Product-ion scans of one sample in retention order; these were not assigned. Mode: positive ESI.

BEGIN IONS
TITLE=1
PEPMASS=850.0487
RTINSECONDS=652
81.069 7
184.072 13
247.936 9
274.020 7
279.053 8
345.169 6
439.331 8
467.078 9
472.954 9
523.268 6
583.973 8
661.624 8
752.578 8
808.002 100
809.013 19
810.019 10
846.535 19
850.048 53
END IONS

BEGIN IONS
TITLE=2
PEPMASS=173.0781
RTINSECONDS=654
155.964 12
170.976 4
173.078 100
END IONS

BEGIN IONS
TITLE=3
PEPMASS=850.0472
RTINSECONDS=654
166.085 6
211.131 6
247.939 7
285.241 6
299.262 10
299.918 11
313.288 10
402.935 6
523.001 6
525.498 6
574.028 6
583.976 14
658.049 7
675.994 6
676.987 9
807.999 100
808.995 11
850.049 29
END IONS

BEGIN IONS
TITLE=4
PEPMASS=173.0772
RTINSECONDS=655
103.051 6
111.086 4
125.969 8
133.930 8
143.947 6
149.961 10
153.958 7
154.947 7
173.077 100
END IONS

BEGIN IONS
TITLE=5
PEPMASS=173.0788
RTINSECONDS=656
141.064 7
155.972 11
156.141 10
157.120 9
167.987 11
173.079 100
END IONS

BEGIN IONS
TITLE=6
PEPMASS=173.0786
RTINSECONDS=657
130.087 8
139.114 6
149.940 9
150.968 8
167.953 6
173.078 100
END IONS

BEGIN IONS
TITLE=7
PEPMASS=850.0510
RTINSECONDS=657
99.081 8
206.966 10
232.067 8
321.221 9
329.789 11
340.927 11
348.981 8
374.732 11
379.172 10
599.250 8
612.444 12
675.995 21
676.972 9
808.004 100
809.006 29
811.866 11
846.579 9
850.042 41
END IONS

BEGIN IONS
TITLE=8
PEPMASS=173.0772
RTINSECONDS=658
131.998 11
133.932 13
154.095 6
154.955 6
155.978 10
173.076 100
END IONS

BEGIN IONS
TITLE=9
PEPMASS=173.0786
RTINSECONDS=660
130.940 8
131.953 8
149.939 7
173.078 100
END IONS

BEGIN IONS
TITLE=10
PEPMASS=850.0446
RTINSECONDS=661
123.077 13
145.999 13
168.065 15
205.159 11
308.818 11
311.281 16
339.942 20
359.937 12
419.826 11
450.260 15
460.986 11
520.508 11
577.530 13
675.996 12
808.003 100
809.002 32
810.014 18
850.052 70
END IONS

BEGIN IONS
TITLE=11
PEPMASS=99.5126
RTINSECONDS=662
83.995 12
87.001 26
88.002 34
97.011 100
98.008 48
END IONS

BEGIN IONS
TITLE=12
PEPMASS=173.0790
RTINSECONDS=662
87.048 17
109.968 15
155.026 9
155.063 5
173.079 100
END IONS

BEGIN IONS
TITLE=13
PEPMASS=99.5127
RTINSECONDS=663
88.005 100
97.011 34
END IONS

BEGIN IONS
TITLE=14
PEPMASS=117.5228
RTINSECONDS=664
93.963 84
94.946 100
104.939 76
END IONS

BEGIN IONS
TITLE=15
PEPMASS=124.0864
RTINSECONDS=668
83.060 4
124.087 100
END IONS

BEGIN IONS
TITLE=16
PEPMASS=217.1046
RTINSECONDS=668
135.928 23
151.939 16
153.930 11
172.988 15
174.961 13
178.094 5
192.969 8
217.105 100
END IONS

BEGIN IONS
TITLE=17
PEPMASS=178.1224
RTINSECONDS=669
91.056 7
116.968 5
119.050 16
131.969 7
155.926 7
178.126 100
END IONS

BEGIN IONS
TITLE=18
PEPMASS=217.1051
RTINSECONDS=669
133.935 5
136.051 9
151.945 6
153.936 6
157.097 6
167.994 5
169.953 9
173.073 9
176.961 11
192.968 10
210.887 8
217.102 100
END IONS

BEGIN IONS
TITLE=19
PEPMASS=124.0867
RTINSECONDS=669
102.958 3
124.086 100
END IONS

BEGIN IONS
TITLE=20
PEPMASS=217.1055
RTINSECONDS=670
82.944 10
133.928 7
135.927 14
151.940 36
153.981 10
183.095 6
217.104 100
END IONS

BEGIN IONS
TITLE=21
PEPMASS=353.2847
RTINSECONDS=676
77.006 6
85.044 6
95.014 5
131.085 6
148.084 7
169.057 7
230.151 8
262.840 6
265.150 5
265.807 5
303.829 5
309.942 5
331.309 9
332.305 9
351.121 6
351.166 10
351.248 25
353.283 100
END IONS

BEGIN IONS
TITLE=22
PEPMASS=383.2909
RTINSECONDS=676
80.947 10
97.104 9
118.967 10
121.061 11
128.028 12
146.117 11
169.089 10
189.042 10
193.084 16
238.223 10
323.142 11
359.229 10
363.273 11
365.203 12
381.187 20
381.242 14
381.295 40
383.293 100
END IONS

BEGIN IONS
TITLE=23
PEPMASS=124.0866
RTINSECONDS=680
83.058 3
124.086 100
END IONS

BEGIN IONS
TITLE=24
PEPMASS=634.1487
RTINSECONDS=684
225.063 23
227.042 15
270.981 11
285.005 20
288.007 15
299.065 20
300.055 16
302.058 12
357.071 28
358.062 15
361.034 12
362.040 11
371.102 10
372.098 21
373.096 19
374.099 21
375.081 26
634.151 100
END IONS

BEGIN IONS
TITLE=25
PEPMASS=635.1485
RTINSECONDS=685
151.036 6
187.139 10
225.060 13
239.085 6
281.048 5
302.057 8
373.103 8
375.106 5
415.018 7
423.351 6
479.015 8
596.898 6
632.939 6
633.085 10
633.151 100
633.513 7
633.610 6
635.147 48
END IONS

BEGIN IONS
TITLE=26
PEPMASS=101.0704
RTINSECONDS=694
88.023 30
89.002 12
98.008 27
101.068 100
END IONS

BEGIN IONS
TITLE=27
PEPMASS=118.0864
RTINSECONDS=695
99.973 10
118.086 100
END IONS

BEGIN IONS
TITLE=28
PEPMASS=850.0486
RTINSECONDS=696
123.049 12
153.981 7
171.065 8
184.074 15
245.930 8
285.027 9
339.283 8
451.965 8
544.959 8
563.970 7
666.515 8
675.972 9
695.977 8
808.003 100
808.992 42
835.557 9
846.527 8
850.046 35
END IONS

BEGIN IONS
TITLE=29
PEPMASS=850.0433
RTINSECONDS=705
184.073 51
232.009 11
245.085 16
260.927 14
298.806 12
299.931 15
420.218 13
563.909 14
605.539 12
649.511 14
666.546 12
693.990 13
768.940 13
807.888 16
808.001 100
809.003 35
847.576 14
850.052 45
END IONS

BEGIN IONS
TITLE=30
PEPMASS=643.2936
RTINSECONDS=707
175.099 4
177.115 5
182.074 4
240.988 4
292.158 4
302.159 3
360.012 3
414.258 4
423.148 5
483.737 4
622.331 5
623.378 4
640.361 3
640.411 12
640.556 5
640.649 5
640.910 6
643.294 100
END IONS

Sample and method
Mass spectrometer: maXis
Run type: pooled QC
Project: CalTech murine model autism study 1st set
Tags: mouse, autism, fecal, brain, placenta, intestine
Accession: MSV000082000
